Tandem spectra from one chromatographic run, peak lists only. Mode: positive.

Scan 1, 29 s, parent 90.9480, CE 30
m/z	55.935	60.045	64.021	65.039	70.950	71.099	71.931	72.082	72.938	73.085
RelativeIntensity	198	158	60	75	66	139	92	999	571	74

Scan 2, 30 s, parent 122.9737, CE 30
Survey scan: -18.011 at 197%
m/z	67.055	79.055	80.050	81.071	90.904	95.049	96.045
RelativeIntensity	429	699	946	764	708	999	779

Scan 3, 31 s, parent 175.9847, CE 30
m/z	88.022	114.957	115.964	116.973	117.980	130.033	131.036	132.967	161.009	161.971
RelativeIntensity	999	188	98	85	137	886	59	61	44	43

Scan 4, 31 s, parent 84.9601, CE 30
m/z	56.050	56.966	67.055	68.025	71.952	84.960
RelativeIntensity	999	124	92	45	170	578

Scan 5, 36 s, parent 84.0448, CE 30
m/z	50.945	55.055	56.050	57.035	71.952	84.045
RelativeIntensity	7	33	201	10	15	999

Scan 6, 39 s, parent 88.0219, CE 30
m/z	56.050	58.066	60.045	68.050	69.071	70.066	72.999
RelativeIntensity	35	21	25	32	35	999	100

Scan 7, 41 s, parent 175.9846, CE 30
m/z	88.022	89.025	114.957	115.964	116.972	117.980	130.033	131.036	132.967	161.009
RelativeIntensity	999	36	162	90	61	119	875	54	61	51

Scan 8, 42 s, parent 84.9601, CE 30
m/z	56.050	56.966	67.055	71.952	84.961
RelativeIntensity	999	107	82	142	536

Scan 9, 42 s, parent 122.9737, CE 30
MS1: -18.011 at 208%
m/z	67.055	79.055	80.050	81.071	90.904	95.049	96.045	103.080	119.105
RelativeIntensity	323	608	817	480	562	999	483	251	251

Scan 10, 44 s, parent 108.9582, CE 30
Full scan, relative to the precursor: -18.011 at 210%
m/z	57.957	67.055	72.995	80.050	81.071	92.092
RelativeIntensity	224	999	239	386	496	230

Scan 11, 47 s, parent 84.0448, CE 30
m/z	55.055	56.050	56.966	71.952	84.045
RelativeIntensity	33	190	20	17	999

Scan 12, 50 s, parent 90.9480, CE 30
m/z	55.935	60.045	71.930	72.082	72.938	73.085	74.994
RelativeIntensity	195	88	76	999	484	74	88

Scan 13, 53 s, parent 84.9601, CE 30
m/z	56.050	56.966	67.055	71.036	71.952	84.961
RelativeIntensity	999	142	134	39	187	533

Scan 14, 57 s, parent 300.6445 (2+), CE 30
m/z	57.071	71.086	74.061	85.102	86.061	158.081	176.091	263.146	407.190	425.200
RelativeIntensity	148	165	215	122	396	164	603	999	392	546

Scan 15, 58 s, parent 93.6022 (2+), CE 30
m/z	57.058	57.560	58.066	70.066	71.074	71.575	72.082	84.081	85.089	112.112
RelativeIntensity	541	29	207	78	999	74	296	185	127	313

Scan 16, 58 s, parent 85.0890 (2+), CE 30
m/z	55.055	56.050	57.058	58.066	70.066	71.074	71.575	71.952	72.082	112.112
RelativeIntensity	153	287	827	104	398	999	70	51	38	310

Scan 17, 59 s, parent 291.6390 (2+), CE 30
m/z	74.061	86.061	158.081	176.092	246.120	256.136	263.146	390.163	407.191	408.191
RelativeIntensity	261	406	145	599	114	205	745	162	999	140

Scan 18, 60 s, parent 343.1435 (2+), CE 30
m/z	74.061	86.061	98.061	158.081	176.092	214.140	263.146	291.143	321.154	510.198
RelativeIntensity	173	316	111	117	425	345	999	136	97	126

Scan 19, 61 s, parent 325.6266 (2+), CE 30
m/z	74.061	98.061	176.091	179.589	186.081	195.086	215.085	263.146	303.128	371.153
RelativeIntensity	553	265	458	311	243	243	221	999	293	544

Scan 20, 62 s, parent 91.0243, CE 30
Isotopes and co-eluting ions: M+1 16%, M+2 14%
m/z	55.055	55.935	58.999	70.998	72.082	72.938	73.085	74.994	88.102
RelativeIntensity	42	48	73	53	694	184	999	48	46

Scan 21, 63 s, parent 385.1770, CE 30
m/z	90.977	216.952	234.961	268.962	270.960	271.197	272.199	357.880	374.944	375.896
RelativeIntensity	56	53	42	106	111	999	123	56	40	42

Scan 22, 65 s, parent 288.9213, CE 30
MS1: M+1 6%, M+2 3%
m/z	90.978	106.951	186.911	220.936
RelativeIntensity	999	22	24	125

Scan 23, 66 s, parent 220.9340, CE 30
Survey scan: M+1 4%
m/z	90.977
RelativeIntensity	999

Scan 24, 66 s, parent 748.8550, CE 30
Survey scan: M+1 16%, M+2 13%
m/z	90.977	158.964	204.958	226.953	272.946	273.945	340.932	408.918
RelativeIntensity	453	481	87	999	727	84	85	28

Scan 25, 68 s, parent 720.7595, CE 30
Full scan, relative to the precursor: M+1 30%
m/z	80.948	82.946	90.977	96.922	312.858	322.886	470.797	510.790	572.745	590.749
RelativeIntensity	999	327	273	360	329	378	580	434	278	334

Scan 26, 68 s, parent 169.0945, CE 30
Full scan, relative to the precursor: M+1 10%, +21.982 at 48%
m/z	82.946	89.034	151.048	152.032	169.095
RelativeIntensity	385	61	355	90	999

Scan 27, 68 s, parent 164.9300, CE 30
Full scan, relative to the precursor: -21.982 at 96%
m/z	62.983	164.930
RelativeIntensity	78	999

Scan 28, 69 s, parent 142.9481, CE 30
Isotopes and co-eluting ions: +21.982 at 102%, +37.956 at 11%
m/z	70.464	72.426	72.832	76.558	77.634	85.016	102.814	124.938	142.949
RelativeIntensity	214	210	205	233	200	243	228	999	885

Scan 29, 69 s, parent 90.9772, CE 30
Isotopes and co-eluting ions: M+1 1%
m/z	68.088	71.447	72.444	75.650	76.755
RelativeIntensity	463	999	505	448	497

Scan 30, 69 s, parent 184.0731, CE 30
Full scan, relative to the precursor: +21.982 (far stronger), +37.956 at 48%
m/z	60.082	86.097	125.000	184.072
RelativeIntensity	40	205	114	999

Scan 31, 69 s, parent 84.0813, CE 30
m/z	55.055	56.050	84.081
RelativeIntensity	49	29	999

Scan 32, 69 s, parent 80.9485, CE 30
m/z	71.039	80.948
RelativeIntensity	13	999

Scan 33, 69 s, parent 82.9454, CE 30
m/z	71.277	82.946
RelativeIntensity	16	999

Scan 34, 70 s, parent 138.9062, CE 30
m/z	71.147	80.948
RelativeIntensity	36	999

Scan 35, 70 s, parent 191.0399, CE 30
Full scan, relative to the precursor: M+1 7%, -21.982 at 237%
m/z	62.983	72.082	134.019	173.029	174.014	191.041
RelativeIntensity	20	28	8	126	6	999

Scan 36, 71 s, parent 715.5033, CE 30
m/z	80.948	82.946	96.922	112.896	191.041	302.829	304.828	318.804	386.814	444.770
RelativeIntensity	999	355	906	546	762	555	574	389	331	468

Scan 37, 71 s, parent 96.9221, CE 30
m/z	63.073	73.081	78.064	96.922
RelativeIntensity	53	57	50	999

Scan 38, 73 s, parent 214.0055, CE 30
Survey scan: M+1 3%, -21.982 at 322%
m/z	62.983	80.948	96.922	98.919	124.938	141.001	158.027	159.995	195.996	214.006
RelativeIntensity	5	6	47	28	14	26	18	6	15	999

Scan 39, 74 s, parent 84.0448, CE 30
m/z	55.019	56.050	57.035	84.045
RelativeIntensity	12	340	22	999

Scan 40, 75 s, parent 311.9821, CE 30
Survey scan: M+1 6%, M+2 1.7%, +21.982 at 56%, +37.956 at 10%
m/z	80.948	164.930	191.041	192.024	214.006
RelativeIntensity	47	999	77	89	210

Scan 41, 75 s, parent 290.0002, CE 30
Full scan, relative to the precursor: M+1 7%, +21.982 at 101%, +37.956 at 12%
m/z	62.982	124.938	142.949	164.030	169.985	174.014	174.997	191.041	192.024	229.979
RelativeIntensity	40	45	680	58	208	96	67	136	999	33

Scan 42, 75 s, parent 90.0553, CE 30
m/z	71.069	72.082	73.085	90.056
RelativeIntensity	35	999	28	792

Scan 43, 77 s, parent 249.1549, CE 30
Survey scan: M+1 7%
m/z	88.040	118.087	120.004	132.077	134.045	142.949	189.050	191.041	192.025	214.006
RelativeIntensity	141	999	60	77	134	61	55	288	52	346

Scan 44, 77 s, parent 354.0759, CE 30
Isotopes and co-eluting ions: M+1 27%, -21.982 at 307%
m/z	132.077	132.987	164.930	180.904	191.040	192.024	216.024	244.078	264.047	354.077
RelativeIntensity	139	412	172	400	383	999	104	187	163	270

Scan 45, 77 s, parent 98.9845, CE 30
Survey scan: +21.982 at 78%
m/z	80.975	98.985
RelativeIntensity	21	999

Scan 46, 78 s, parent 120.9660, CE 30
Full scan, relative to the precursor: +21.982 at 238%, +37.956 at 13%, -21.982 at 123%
m/z	51.062	56.050	62.078	63.073	74.061	75.064	102.055
RelativeIntensity	63	349	62	58	999	92	257

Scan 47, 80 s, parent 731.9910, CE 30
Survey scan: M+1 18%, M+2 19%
m/z	266.877	368.012	380.909	449.931	469.954	470.951	492.940	541.985	631.034	696.022
RelativeIntensity	507	384	282	205	210	246	999	184	298	336

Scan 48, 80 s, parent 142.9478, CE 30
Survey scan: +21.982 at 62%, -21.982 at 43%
m/z	72.842	121.409	124.937	137.328
RelativeIntensity	199	184	999	201

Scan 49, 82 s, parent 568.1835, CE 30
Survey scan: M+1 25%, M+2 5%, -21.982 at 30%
m/z	80.949	164.930	244.079	347.098	365.103	406.132	467.134	550.174	568.181
RelativeIntensity	7	5	5	10	6	8	8	28	999

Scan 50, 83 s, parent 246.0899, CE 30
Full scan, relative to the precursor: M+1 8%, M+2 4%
m/z	60.082	84.045	125.017	134.045	143.028	184.091	186.912	202.100	203.104	246.092
RelativeIntensity	375	51	197	70	934	82	87	999	48	280

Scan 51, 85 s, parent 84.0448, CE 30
m/z	55.055	56.050	57.034	71.061	84.045
RelativeIntensity	9	215	10	6	999

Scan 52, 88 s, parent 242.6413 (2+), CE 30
m/z	88.040	134.045	153.613	185.128	240.170	242.642	306.216	334.215	351.238	369.247
RelativeIntensity	895	504	402	760	356	999	345	261	368	434

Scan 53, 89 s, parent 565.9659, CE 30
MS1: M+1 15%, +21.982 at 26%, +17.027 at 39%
m/z	97.029	136.061	152.057	153.060	378.894	396.908	433.923	451.937
RelativeIntensity	423	42	999	21	483	23	336	213

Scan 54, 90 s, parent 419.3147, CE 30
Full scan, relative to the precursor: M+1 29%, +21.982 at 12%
m/z	57.071	71.086	85.102	149.023	150.027	167.033
RelativeIntensity	408	999	525	743	30	30

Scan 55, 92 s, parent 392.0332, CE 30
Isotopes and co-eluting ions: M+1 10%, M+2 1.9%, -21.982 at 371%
m/z	124.938	142.949	148.060	149.023	217.081	256.981	290.085	374.023	392.033
RelativeIntensity	999	61	21	38	24	53	183	236	194

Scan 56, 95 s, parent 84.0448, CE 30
m/z	55.055	56.050	84.045
RelativeIntensity	8	190	999

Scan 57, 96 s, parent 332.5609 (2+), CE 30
m/z	97.029	123.056	124.059	136.062	137.067	232.084	348.069	428.033
RelativeIntensity	138	999	56	767	32	46	112	59

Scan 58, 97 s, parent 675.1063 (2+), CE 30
m/z	136.062	200.933	232.084	250.093	296.953	314.962	348.069	428.041	450.019	524.057
RelativeIntensity	999	286	271	393	467	286	151	902	919	163

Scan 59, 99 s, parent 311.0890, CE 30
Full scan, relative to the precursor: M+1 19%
m/z	76.022	78.018	84.045	118.013	130.050	146.007	162.022	164.017	181.042	235.053
RelativeIntensity	415	999	246	115	281	176	164	809	483	187

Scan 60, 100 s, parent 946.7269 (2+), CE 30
m/z	136.061	162.022	179.048	232.084	233.059	308.089	330.075	428.040	524.055	542.063
RelativeIntensity	366	259	721	207	243	999	553	796	683	315

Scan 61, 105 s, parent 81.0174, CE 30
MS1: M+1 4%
m/z	62.015	63.007	63.998	65.002	65.995	79.055	81.017
RelativeIntensity	69	212	121	114	614	14	999

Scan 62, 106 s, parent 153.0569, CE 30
m/z	56.050	63.007	84.960	89.023	102.055	104.054	106.049	106.964	135.028	136.031
RelativeIntensity	624	207	102	53	226	98	999	109	609	87

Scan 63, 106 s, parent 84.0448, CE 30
m/z	55.055	56.050	57.034	84.045
RelativeIntensity	11	195	5	999

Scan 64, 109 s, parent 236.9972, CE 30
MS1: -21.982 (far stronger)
m/z	62.983	90.977	103.013	131.009	132.987	147.003	156.988	219.049	236.999
RelativeIntensity	85	22	176	44	999	112	51	21	195

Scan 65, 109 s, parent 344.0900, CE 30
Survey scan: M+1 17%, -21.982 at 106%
m/z	89.061	116.047	158.884	197.039	225.071	253.926	269.058	326.079	327.081	344.088
RelativeIntensity	8	8	8	10	8	8	89	206	17	999

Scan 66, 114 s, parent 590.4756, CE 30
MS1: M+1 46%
m/z	97.029	136.062	152.057	590.474
RelativeIntensity	9	15	9	999

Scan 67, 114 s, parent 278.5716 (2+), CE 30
m/z	76.040	84.045	130.049	149.023	177.032	223.076	231.044	235.019	251.068	298.052
RelativeIntensity	121	951	999	441	247	140	228	131	194	280

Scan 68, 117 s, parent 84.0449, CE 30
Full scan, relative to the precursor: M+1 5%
m/z	53.003	56.050	69.822	84.045
RelativeIntensity	7	321	10	999

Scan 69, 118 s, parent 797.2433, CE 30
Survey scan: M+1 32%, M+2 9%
m/z	70.094	152.032	153.037	170.042	281.074
RelativeIntensity	40	999	27	23	130

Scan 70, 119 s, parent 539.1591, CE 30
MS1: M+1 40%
m/z	67.059	81.034	152.032	192.799	208.954	268.937	281.948	299.071
RelativeIntensity	89	197	590	90	194	156	999	103

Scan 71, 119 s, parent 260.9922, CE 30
m/z	84.045	85.048	130.050	131.054	132.054	155.974	156.983	200.969	201.980	218.981
RelativeIntensity	270	133	999	876	146	55	346	91	45	38

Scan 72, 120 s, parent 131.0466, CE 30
m/z	84.045	85.048	109.932
RelativeIntensity	999	123	21

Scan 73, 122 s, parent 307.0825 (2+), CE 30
m/z	76.040	84.045	130.049	177.033	179.049	231.045	235.019	243.044	257.075	355.072
RelativeIntensity	260	924	999	310	230	387	198	131	119	165

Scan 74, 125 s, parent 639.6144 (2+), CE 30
m/z	177.033	211.022	231.045	288.066	289.020	317.013	355.072	361.002	409.086	484.113
RelativeIntensity	333	172	722	195	248	230	999	185	213	270

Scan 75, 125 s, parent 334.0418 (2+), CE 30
m/z	76.040	84.045	130.050	142.033	170.027	231.045	258.982	288.062	359.996	362.014
RelativeIntensity	429	999	991	389	250	455	184	233	464	212

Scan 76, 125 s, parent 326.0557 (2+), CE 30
m/z	84.045	98.985	130.050	174.993	239.026	257.078	261.534	294.541	344.022	378.013
RelativeIntensity	468	999	391	258	309	534	296	297	460	371

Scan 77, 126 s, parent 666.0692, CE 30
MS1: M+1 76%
m/z	229.982	231.044	271.991	273.971	284.034	288.066	289.019	299.985	359.996	362.012
RelativeIntensity	361	965	426	623	371	999	978	366	531	750

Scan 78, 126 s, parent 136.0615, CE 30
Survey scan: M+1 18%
m/z	90.948	91.054	95.049	107.049	109.011	111.985	118.942	136.062
RelativeIntensity	27	68	25	31	22	19	19	999

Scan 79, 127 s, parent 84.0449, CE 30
m/z	55.055	56.050	84.045
RelativeIntensity	14	205	999

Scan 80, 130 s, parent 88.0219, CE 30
m/z	56.050	69.071	70.066	72.999
RelativeIntensity	27	32	999	84

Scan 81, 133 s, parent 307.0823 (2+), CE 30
m/z	76.040	84.045	130.051	162.022	177.033	179.049	231.044	235.022	243.044	355.071
RelativeIntensity	269	999	975	176	287	354	368	204	135	168

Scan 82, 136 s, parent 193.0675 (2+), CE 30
m/z	56.050	88.022	89.941	107.951	134.028	136.062	137.067	170.065	170.567	284.079
RelativeIntensity	460	211	59	43	36	999	39	883	143	201

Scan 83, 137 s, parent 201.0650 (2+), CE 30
m/z	56.050	74.025	102.055	114.056	136.062	137.067	164.057	192.552	300.074	310.095
RelativeIntensity	342	270	92	24	999	43	37	141	103	38

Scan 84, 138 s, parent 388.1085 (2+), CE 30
m/z	74.006	76.040	84.045	127.039	130.049	136.062	177.033	231.044	243.044	355.071
RelativeIntensity	258	305	470	209	999	330	421	254	267	214

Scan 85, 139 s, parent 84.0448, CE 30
m/z	55.055	56.050	71.952	84.045
RelativeIntensity	9	196	6	999

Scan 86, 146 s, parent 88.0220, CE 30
m/z	56.050	58.066	68.050	69.071	70.066	72.999
RelativeIntensity	36	24	36	44	999	66

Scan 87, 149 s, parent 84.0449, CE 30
m/z	55.055	56.050	84.045
RelativeIntensity	12	195	999

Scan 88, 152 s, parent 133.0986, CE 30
m/z	58.892	69.071	86.097	87.101	102.880
RelativeIntensity	35	76	999	219	39

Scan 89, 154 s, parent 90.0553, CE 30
m/z	60.046	68.030	70.066	71.069	72.082	72.938
RelativeIntensity	96	57	50	220	999	199

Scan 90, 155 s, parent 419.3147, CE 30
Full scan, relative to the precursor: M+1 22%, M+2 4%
m/z	57.071	71.086	72.090	85.102	86.097	132.102	149.023	150.027	167.035
RelativeIntensity	440	999	21	499	39	25	866	34	40

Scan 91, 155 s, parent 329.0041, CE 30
m/z	57.071	71.086	73.047	75.027	86.097	98.984	117.074	174.993	176.065	176.990
RelativeIntensity	29	32	29	67	59	999	30	95	48	63

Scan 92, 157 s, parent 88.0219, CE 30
m/z	56.050	58.066	60.045	68.050	69.071	70.066	72.999
RelativeIntensity	43	26	21	22	45	999	88

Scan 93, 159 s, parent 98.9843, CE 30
m/z	53.039	55.055	69.035	71.050	72.045	81.071	82.030	83.086	93.011	98.985
RelativeIntensity	8	17	10	40	12	28	12	9	8	999

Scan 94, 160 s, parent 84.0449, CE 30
m/z	55.055	56.050	56.966	71.952	84.045
RelativeIntensity	15	201	6	7	999

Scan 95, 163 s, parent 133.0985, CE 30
m/z	52.853	71.381	84.997	86.097	87.101	99.762
RelativeIntensity	33	93	36	999	127	41

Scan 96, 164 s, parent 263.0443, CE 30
m/z	55.935	71.930	72.938	86.097	89.941	132.102	158.027	176.036
RelativeIntensity	22	28	21	972	20	999	79	48

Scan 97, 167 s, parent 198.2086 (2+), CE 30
m/z	58.066	74.097	100.076	138.067	140.144	180.076	198.209	256.275	257.278	282.289
RelativeIntensity	992	341	140	118	999	101	199	780	148	176

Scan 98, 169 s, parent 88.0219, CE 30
m/z	56.050	58.066	69.071	70.066	72.999
RelativeIntensity	30	24	39	999	75

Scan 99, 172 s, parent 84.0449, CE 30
m/z	55.055	56.050	57.035	71.952	84.045
RelativeIntensity	14	205	6	7	999

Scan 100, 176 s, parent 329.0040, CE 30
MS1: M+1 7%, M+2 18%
m/z	57.071	75.026	93.038	97.102	98.984	137.046	152.055	174.993	176.990
RelativeIntensity	23	53	40	23	999	102	29	108	43

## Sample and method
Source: Homo sapiens
Acquired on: Agilent 6545 QTOF
Preparation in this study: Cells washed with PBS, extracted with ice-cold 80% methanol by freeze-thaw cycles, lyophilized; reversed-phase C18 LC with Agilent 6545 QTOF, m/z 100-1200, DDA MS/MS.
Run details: material: breast cancer cells; strain: MDA-MB-231; extract: 80% methanol; genotype: KDM2B knockdown (shKDM2B); chromatography: Reversed phase; Agilent InfityLab Poroshell 120 SB-C18 (100 x 2.1mm, 2.7um)
Data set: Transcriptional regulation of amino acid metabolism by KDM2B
